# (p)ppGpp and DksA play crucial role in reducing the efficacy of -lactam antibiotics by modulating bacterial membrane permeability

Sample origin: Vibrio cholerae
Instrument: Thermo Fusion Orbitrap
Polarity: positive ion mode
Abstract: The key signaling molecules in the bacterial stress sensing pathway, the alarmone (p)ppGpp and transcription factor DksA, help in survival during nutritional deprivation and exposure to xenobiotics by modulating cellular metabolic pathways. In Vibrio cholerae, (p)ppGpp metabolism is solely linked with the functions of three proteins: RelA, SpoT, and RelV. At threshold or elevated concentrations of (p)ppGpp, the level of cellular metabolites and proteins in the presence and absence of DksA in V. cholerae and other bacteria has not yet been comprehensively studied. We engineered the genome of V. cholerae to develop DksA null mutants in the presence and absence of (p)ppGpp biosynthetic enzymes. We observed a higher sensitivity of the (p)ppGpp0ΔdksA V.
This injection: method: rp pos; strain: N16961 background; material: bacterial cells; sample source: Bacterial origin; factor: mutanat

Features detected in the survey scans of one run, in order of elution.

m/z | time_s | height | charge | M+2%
203.128 | 244 | 4.4e3 | - | -
225.043 | 244 | 4.1e3 | - | -
373.081 | 244 | 3.9e3 | - | -
173.078 | 245 | 1.8e4 | - | -
404.127 | 245 | 1.1e4 | - | -
151.097 | 245 | 1.0e4 | - | -
502.110 | 245 | 8.9e3 | - | -
383.168 | 245 | 5.2e3 | - | -
160.097 | 245 | 3.7e3 | - | -
176.055 | 245 | 3.2e3 | - | -
468.102 | 247 | 1.3e4 | - | -
159.065 | 247 | 5.0e3 | - | -
118.094 | 247 | 3.7e3 | - | -
165.091 | 249 | 2.8e4 | - | -
664.231 | 249 | 1.3e4 | - | -
222.113 | 249 | 5.8e3 | - | -
198.037 | 249 | 5.4e3 | - | -
241.205 | 249 | 4.6e3 | - | -
151.975 | 249 | 4.0e3 | - | -
236.209 | 249 | 3.8e3 | - | -
129.055 | 251 | 6.0e3 | - | -
464.082 | 252 | 3.0e4 | - | -
86.060 | 252 | 8.2e3 | - | -
123.044 | 252 | 5.1e3 | - | -
428.382 | 252 | 4.3e3 | - | -
207.211 | 252 | 3.7e3 | - | -
139.139 | 254 | 4.2e3 | - | -
323.069 | 256 | 2.8e4 | - | -
601.662 | 256 | 1.6e4 | - | -
256.235 | 256 | 9.8e3 | - | -
375.224 | 256 | 6.2e3 | - | -
239.076 | 256 | 3.3e3 | - | -
351.041 | 258 | 3.1e4 | - | -
208.133 | 258 | 1.2e4 | - | -
227.064 | 258 | 1.2e4 | - | -
623.641 | 260 | 4.7e3 | - | -
161.117 | 260 | 4.0e3 | - | -
164.979 | 260 | 3.8e3 | - | -
620.648 | 261 | 2.5e4 | - | -
631.639 | 261 | 2.4e4 | - | -
